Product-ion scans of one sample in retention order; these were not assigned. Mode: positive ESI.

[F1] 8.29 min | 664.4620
# tall, over 25%
234.1829, 250.1719, 320.2198, 349.2584, 381.2497, 395.2614, 664.4720
# medium, 5 to 25%
156.1389, 164.1045, 165.1096, 193.9837, 321.2226, 339.2116, 382.2616, 394.2554, 396.2611, 400.2553, 492.9021

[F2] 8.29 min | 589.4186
# tall, over 25%
589.4246
# medium, 5 to 25%
226.9545, 308.2300, 350.7637, 361.2106, 476.5108, 479.3565, 493.0445, 495.3674, 556.8627, 578.8019
# short, up to 5%
587.3726

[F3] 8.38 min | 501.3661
# tall, over 25%
224.7495, 226.9540, 288.2018, 331.3040, 343.2158, 355.1841, 359.0808, 362.9325, 367.1825, 368.1285, 435.1680, 457.1097, 465.3466, 468.8222, 493.2220, 498.8101, 499.3907
# medium, 5 to 25%
158.9613

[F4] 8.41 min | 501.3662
# tall, over 25%
226.9497, 313.1803, 349.2186, 367.1855, 407.2381, 425.1969, 433.1989, 435.1733, 498.1313, 499.3269

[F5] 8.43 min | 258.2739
# tall, over 25%
85.9737, 118.0345, 125.1312, 127.0735, 140.1133, 141.9783, 149.0728, 170.0911, 177.1586, 188.0965, 192.9702, 194.1859, 207.1738, 219.9647, 229.0692, 248.8514, 256.2648, 256.2896

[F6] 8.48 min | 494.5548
# tall, over 25%
144.0805, 158.1151, 158.9613, 177.0887, 189.0208, 189.0974, 190.0456, 210.1153, 273.1480, 279.1011, 289.9348, 319.2256, 411.2488, 425.8912, 434.8428, 451.4760, 491.3231, 492.5414

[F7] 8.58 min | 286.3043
# tall, over 25%
107.0477, 140.9580, 145.0686, 150.1416, 160.9655, 177.1613, 205.0720, 211.2155, 219.1331, 220.9303, 236.0898, 243.2313, 261.0444, 262.2374, 268.2961, 269.3155, 282.1044, 284.2953

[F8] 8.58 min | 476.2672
# tall, over 25%
258.1449, 259.1494
# medium, 5 to 25%
105.0717, 111.1135, 145.0158, 155.0142, 179.1031, 186.0847, 200.9530, 215.0627, 259.0288, 260.1544, 262.9258, 270.9282, 281.1859, 363.1522, 418.2805, 445.2712

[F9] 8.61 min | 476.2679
# tall, over 25%
258.1469
# medium, 5 to 25%
259.1482, 476.2750
# short, up to 5%
95.9860, 173.0185, 226.9592, 238.7946, 241.1232, 265.2187, 273.1602, 310.1753, 313.0915, 407.0243, 409.8641, 425.3601, 438.6806, 446.3004, 474.2942

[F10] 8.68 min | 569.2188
# tall, over 25%
212.1975, 213.1964, 226.9503, 228.9524, 277.0634, 351.0775, 362.9282, 385.1700, 430.9250, 433.3004, 436.4299, 453.8985, 468.3183, 501.0013, 516.3306, 550.2749, 566.5858, 567.3678

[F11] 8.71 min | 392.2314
# tall, over 25%
98.0959, 150.0638, 153.0568, 206.0955, 210.0979, 234.1761, 262.1780, 263.1715, 278.1573, 279.2007, 281.2731, 294.9545, 325.1234, 346.2363, 351.2225, 353.2995, 375.3257, 390.2582

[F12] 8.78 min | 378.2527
# tall, over 25%
137.0184, 167.0676, 179.0667, 239.0348, 241.0762, 312.0256, 335.1508, 375.2859, 376.2431, 376.2967
# medium, 5 to 25%
119.0878, 156.1040, 180.1087, 235.2038, 243.9464, 269.0934, 338.1600, 367.1583

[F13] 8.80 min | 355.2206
# tall, over 25%
127.1452, 174.1128, 212.2020, 313.2896, 314.2968, 331.3026, 353.2725
# medium, 5 to 25%
79.0348, 156.1048, 167.1884, 198.1021, 247.9008, 288.9191, 295.2769, 296.2918, 300.3726, 325.2164, 332.3101

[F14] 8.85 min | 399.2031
# tall, over 25%
107.9664, 133.0662, 145.1050, 156.1360, 158.9674, 203.1861, 226.9585, 235.1405, 270.9521, 298.3146, 307.2811, 314.1716, 320.2937, 329.2406, 357.1478, 365.3275, 397.1446, 397.3191

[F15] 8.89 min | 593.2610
# tall, over 25%
460.2235, 487.2466, 505.2274, 533.2505, 534.2555, 591.3840
# medium, 5 to 25%
208.1037, 377.2581, 392.9431, 431.1942, 432.2322, 447.2273, 491.2131, 492.2518, 519.2454, 529.3326, 535.2612, 561.2498

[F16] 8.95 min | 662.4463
# tall, over 25%
347.2417, 376.2454
# medium, 5 to 25%
158.1163, 262.2153, 309.1973, 324.2533, 338.2666, 346.2343, 348.2454, 354.2661, 355.2660, 377.2499, 379.2323, 392.2414, 490.3543, 518.3792, 616.4542, 660.4404

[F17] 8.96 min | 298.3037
# tall, over 25%
97.0618, 101.0012, 125.0959, 214.9202, 227.9625, 228.2316, 229.2392, 239.2354, 243.1425, 257.2449, 258.2868, 275.2574, 279.2242

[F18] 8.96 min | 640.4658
# tall, over 25%
354.2639, 355.2669
# medium, 5 to 25%
114.0917, 141.1120, 156.1018, 174.1105, 183.1346, 212.2014, 240.2026, 259.0199, 337.2720, 356.2652, 376.2482, 388.2673, 422.3293, 509.2408, 548.9962, 640.4622

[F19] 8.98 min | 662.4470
# tall, over 25%
347.2447, 376.2451, 377.2477, 379.2315
# medium, 5 to 25%
309.2015, 324.2496, 338.2665, 346.2352, 348.2502, 354.2606, 364.2485, 374.2200, 375.2285, 392.2365, 490.3459, 616.4557, 617.4539, 660.4492

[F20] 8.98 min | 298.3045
# tall, over 25%
228.2335
# medium, 5 to 25%
102.0942, 122.1217, 145.1310, 147.1159, 172.1977, 235.1216, 282.2485, 283.1051

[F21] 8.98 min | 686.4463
# tall, over 25%
376.2457
# medium, 5 to 25%
133.9766, 138.0923, 156.0991, 158.1140, 206.1268, 212.2061, 223.1318, 277.1799, 288.9317, 333.1989, 354.2676, 377.2462, 378.2561, 392.2285, 448.2586, 641.4420, 641.4791

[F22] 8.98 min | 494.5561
# tall, over 25%
188.1049, 189.0916, 226.9534, 241.8837, 242.2863, 251.0259, 251.1268, 261.1186, 270.3138, 270.9743, 276.1691, 283.1803, 284.1778, 288.9182, 288.9453, 350.2942, 441.4203, 452.2316

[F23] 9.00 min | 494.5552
# tall, over 25%
152.9423, 219.1275, 226.9501, 256.9640, 288.9182, 290.9958, 305.0480, 357.8858, 359.2841, 380.6749, 422.2757, 424.9015, 438.3190, 450.3894, 453.2027, 466.3685, 490.9653, 491.7903

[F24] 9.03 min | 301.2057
# tall, over 25%
175.1672, 222.2263, 257.2489, 258.2539, 268.7906, 299.3068
# medium, 5 to 25%
59.9838, 103.0771, 110.1049, 150.1468, 156.8637, 182.1073, 217.8098, 239.2449, 241.2419, 275.2586, 276.2522, 298.3081

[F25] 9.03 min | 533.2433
# tall, over 25%
500.2199, 515.2439, 516.2449
# medium, 5 to 25%
251.1577, 443.2191, 456.2307, 461.2417, 471.1833, 477.2595, 485.1927, 486.1978, 487.2497, 489.2258, 501.2257, 505.2584, 506.2625, 517.2482, 518.2244

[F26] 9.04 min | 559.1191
# tall, over 25%
301.2119
# medium, 5 to 25%
302.2155, 556.2374
# short, up to 5%
220.9316, 229.1240, 303.2164, 345.9906, 356.9155, 373.0905, 488.2442, 517.2399, 538.2148, 538.2451, 539.2233, 555.2443, 557.2500, 557.3829, 557.4477

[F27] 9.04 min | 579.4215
# tall, over 25%
301.2115
# medium, 5 to 25%
224.9297, 231.0955, 302.2175, 303.2210, 454.4583, 541.1246, 576.3607, 576.5783
# short, up to 5%
177.1167, 194.0477, 288.2458, 305.1005, 311.1705, 335.0897, 338.2011, 348.2154, 517.3530

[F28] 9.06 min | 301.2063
# tall, over 25%
257.2474, 258.2503
# medium, 5 to 25%
86.9454, 240.2393, 260.2552, 275.2599, 276.2603
# short, up to 5%
97.1127, 103.0739, 104.0750, 163.1549, 186.1636, 201.2016, 233.2119, 239.2341, 247.0996, 258.7409, 259.2503

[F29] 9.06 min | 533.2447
# tall, over 25%
500.2202, 515.2435, 516.2464
# medium, 5 to 25%
279.2291, 456.2335, 471.1817, 471.2544, 476.2212, 485.1909, 486.2065, 487.2449, 501.2225, 505.2602, 506.2604, 517.2474
# short, up to 5%
459.2145, 477.2645, 488.2564

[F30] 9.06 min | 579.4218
# tall, over 25%
301.2115, 302.2148
# medium, 5 to 25%
303.2202, 573.4612, 577.3632
# short, up to 5%
221.0762, 261.8041, 306.2763, 348.2520, 359.7331, 369.2172, 445.2507, 534.3071, 574.4765, 576.3385, 576.4102, 577.3997, 577.5336

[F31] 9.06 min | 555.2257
# tall, over 25%
301.2122
# medium, 5 to 25%
302.2137
# short, up to 5%
303.2191, 313.2022, 371.1017, 413.3517, 537.2215, 553.2584

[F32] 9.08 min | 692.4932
# tall, over 25%
234.1833, 320.2211, 349.2585, 381.2457, 394.2571
# medium, 5 to 25%
219.0229, 250.1782, 306.2061, 321.2261, 350.2655, 378.2567, 395.2582, 396.2681, 417.1846, 520.3909, 642.4672, 643.4865, 646.5006

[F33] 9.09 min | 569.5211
# tall, over 25%
113.0778, 301.2147, 317.2511, 551.5245
# medium, 5 to 25%
117.0348, 125.0803, 151.1532, 155.1285, 158.9671, 165.1235, 212.1367, 230.0829, 294.2747, 295.2820, 296.2841, 548.6227, 552.5240, 567.3719

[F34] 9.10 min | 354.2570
# tall, over 25%
156.1026, 174.1148, 212.2003, 313.2900, 331.3022, 336.2532
# medium, 5 to 25%
107.0898, 127.0986, 129.0753, 157.1101, 195.1391, 213.1370, 213.2547, 288.9071, 295.2725, 322.7598, 332.3039, 337.2550

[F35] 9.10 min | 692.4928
# tall, over 25%
234.1832, 320.2198, 394.2547
# medium, 5 to 25%
164.1066, 235.1823, 250.1816, 321.2232, 348.2538, 349.2578, 350.2630, 376.2470, 378.2546, 381.2486, 382.2513, 396.2740, 417.1810, 418.1872, 647.5190

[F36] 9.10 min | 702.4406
# tall, over 25%
158.1185, 360.2506, 361.2544, 392.2406, 452.2594
# medium, 5 to 25%
140.1061, 158.1453, 180.1068, 331.1878, 352.2138, 362.9386, 376.2486, 378.2584, 394.2543, 614.8936, 656.4166, 668.4538, 669.4517

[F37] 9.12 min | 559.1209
# tall, over 25%
301.2116, 302.2155
# medium, 5 to 25%
210.0666, 299.0610, 319.2402, 371.0984, 376.2471, 377.2449, 559.1280
# short, up to 5%
115.0740, 223.0849, 249.2072, 290.2229, 291.1154, 343.2273, 498.2257, 542.3715, 556.2354

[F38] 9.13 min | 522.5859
# tall, over 25%
155.0842, 275.2643, 289.0712, 301.2126, 335.2541, 351.2195, 372.2303, 373.1640, 405.3054, 449.1199, 453.2461, 481.1156, 486.3028, 491.1252, 519.4200, 519.8232, 520.3226, 520.3630

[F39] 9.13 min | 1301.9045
# tall, over 25%
376.2465, 662.4633
# medium, 5 to 25%
277.1796, 310.2047, 329.1777, 346.2279, 347.2286, 376.1844, 376.3077, 377.2516, 490.2875, 529.3375, 550.2520, 560.3483, 663.4676, 664.4728, 666.5224, 1301.9224

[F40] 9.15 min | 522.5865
# tall, over 25%
141.0008, 158.9570, 213.1206, 240.2646, 261.2282, 270.1528, 270.3099, 271.3351, 301.2121, 321.8837, 335.1842, 409.8008, 410.2320, 416.8130, 519.3132, 520.3107, 520.5446, 520.5900

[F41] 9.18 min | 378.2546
# tall, over 25%
313.2070, 335.2918, 376.2448
# medium, 5 to 25%
97.0676, 170.9984, 226.9595, 232.1735, 233.0113, 263.9016, 264.9534, 281.8774, 302.2109, 306.9453, 310.2740, 311.1440, 322.7517, 356.2458, 363.2296

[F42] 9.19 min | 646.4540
# tall, over 25%
376.2429, 377.2510
# medium, 5 to 25%
212.1990, 291.1941, 301.2074, 303.2359, 334.2116, 335.1875, 338.2773, 347.1905, 348.2520, 354.2617, 355.2623, 360.2504, 378.2501, 508.8133, 644.4525, 646.4616

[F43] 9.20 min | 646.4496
# tall, over 25%
354.2664, 376.2448, 377.2482, 644.4482
# medium, 5 to 25%
193.0562, 225.0597, 226.9569, 261.1799, 292.1990, 299.1912, 334.2119, 336.2525, 338.2671, 355.2626, 377.7950, 378.2636, 557.2951, 621.5085

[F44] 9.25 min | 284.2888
# tall, over 25%
109.1089, 111.1160, 125.9702, 133.0248, 139.1143, 154.1337, 156.1020, 186.1830, 193.1893, 200.8690, 205.1597, 206.0415, 207.1687, 238.1624, 241.1605, 247.2429, 248.2452, 265.2496

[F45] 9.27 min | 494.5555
# tall, over 25%
117.0704, 226.9543, 243.2907, 250.1665, 259.1227, 288.9183, 298.0878, 333.1184, 364.1948, 424.1398, 424.2422, 425.2183, 426.2328, 446.3152, 450.9356, 455.9749, 484.5269, 485.3290

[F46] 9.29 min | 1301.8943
# tall, over 25%
376.2467, 377.2500, 662.4595, 663.4736
# medium, 5 to 25%
281.0902, 295.8173, 309.2081, 347.0507, 347.2450, 376.3235, 378.2585, 392.2446, 416.2412, 574.8551, 657.4636, 662.3086, 664.4654, 1143.8494

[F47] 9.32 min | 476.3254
# tall, over 25%
237.1462, 262.1779, 348.2148, 376.2453, 377.2541, 378.2606, 409.2442, 430.3311, 435.3094
# medium, 5 to 25%
250.1806, 278.1730, 302.2096, 350.2216, 408.3462, 409.3473, 410.2492, 431.3316, 474.3151

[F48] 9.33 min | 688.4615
# tall, over 25%
376.2454, 377.2501
# medium, 5 to 25%
174.1145, 195.0890, 272.0934, 347.2379, 348.2472, 354.2708, 355.2594, 357.2768, 360.2541, 363.2229, 379.2363, 560.3706, 600.3773, 640.4461, 642.4709, 686.4518

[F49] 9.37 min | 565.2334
# tall, over 25%
158.9659, 226.9498, 294.9373, 362.9232, 420.2354, 421.2415, 452.2217, 477.1985, 477.2639, 492.2157, 493.2623, 494.2739, 503.2460, 504.2465, 521.2628, 538.2542, 562.3685, 562.8790

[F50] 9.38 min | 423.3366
# tall, over 25%
106.9161, 177.1324, 231.1770, 271.1187, 286.2115, 288.9238, 295.1967, 309.2129, 313.2084, 331.2458, 353.2846, 355.2679, 378.7900, 402.1612, 403.3195, 421.2551, 421.3257, 421.4786

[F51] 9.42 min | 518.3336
# tall, over 25%
145.1001, 153.1272, 165.1365, 177.9866, 190.0441, 221.0644, 226.0734, 237.1192, 253.0592, 276.0866, 277.0866, 368.6826, 381.2946, 449.1422, 474.8622, 476.3293, 502.4503, 507.4954

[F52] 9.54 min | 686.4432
# tall, over 25%
376.2470, 377.2514
# medium, 5 to 25%
178.0928, 207.0999, 234.1860, 262.2185, 324.2503, 326.8055, 331.1846, 332.2503, 346.2406, 347.2428, 379.2251, 519.3741, 555.8308, 642.4819, 643.4749, 644.5286

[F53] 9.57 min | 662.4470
# tall, over 25%
376.2466, 377.2523
# medium, 5 to 25%
212.1981, 336.2489, 346.2392, 347.2447, 348.2527, 354.2609, 379.2334, 490.3473, 616.4556
# short, up to 5%
262.2198, 263.1205, 293.2146, 378.2514, 392.2413, 525.8085, 649.4554

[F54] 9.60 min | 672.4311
# tall, over 25%
376.2462, 377.2504
# medium, 5 to 25%
319.1890, 331.1833
# short, up to 5%
126.0883, 157.1078, 218.0856, 219.0972, 225.8963, 226.9552, 294.9386, 313.1789, 333.1838, 336.2569, 354.2633, 355.2657, 395.2069, 627.4387

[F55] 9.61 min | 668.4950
# tall, over 25%
354.2612, 376.2455
# medium, 5 to 25%
144.1018, 172.1022, 181.0101, 187.0690, 190.1166, 196.0766, 248.0891, 319.1859, 328.9276, 331.1808, 348.2408, 355.2726, 362.9223, 377.2505, 388.2698, 665.9244

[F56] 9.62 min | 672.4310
# tall, over 25%
331.1858, 376.2460, 377.2454
# medium, 5 to 25%
136.1230, 144.1018, 175.1080, 219.1008, 319.1871, 332.1803, 354.2561, 355.2690, 362.9303, 376.1253, 378.2595, 379.2193, 472.9589, 629.4312, 670.4719

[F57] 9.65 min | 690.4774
# tall, over 25%
376.2463, 377.2497
# medium, 5 to 25%
346.2341, 347.2428, 379.2365, 380.2364, 645.4894, 688.4761
# short, up to 5%
158.9624, 192.1369, 248.1951, 262.2176, 363.2383, 364.2457, 378.2508, 518.3902, 642.4680, 643.4771

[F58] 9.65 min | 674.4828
# tall, over 25%
376.2462, 377.2493
# medium, 5 to 25%
205.1199, 219.1376, 304.0554, 320.1620, 321.1207, 324.2599, 331.1880, 373.1448, 374.2260, 378.2616, 395.2085, 399.2815, 479.2098, 671.4182, 671.5471, 672.4721

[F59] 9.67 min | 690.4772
# tall, over 25%
376.2451, 377.2488
# medium, 5 to 25%
226.9521, 246.1806, 248.1918, 337.2301, 346.2369, 347.2416, 379.2325, 392.2414, 518.3796, 530.3901, 642.4758, 643.4705, 644.4828, 686.9512, 687.4515, 688.4728

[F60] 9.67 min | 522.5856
# tall, over 25%
184.8925, 258.0210, 270.0185, 270.3230, 271.3218, 296.7928, 312.0682, 335.1220, 409.1964, 410.2398, 479.7717, 497.3673, 498.9888, 520.5778

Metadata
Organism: Cyanobacteria
MS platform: maXis
Preparation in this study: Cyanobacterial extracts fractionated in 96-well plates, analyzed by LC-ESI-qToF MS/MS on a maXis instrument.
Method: LC-ESI-qToF MS/MS, maXis
Data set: Cyanobacteria
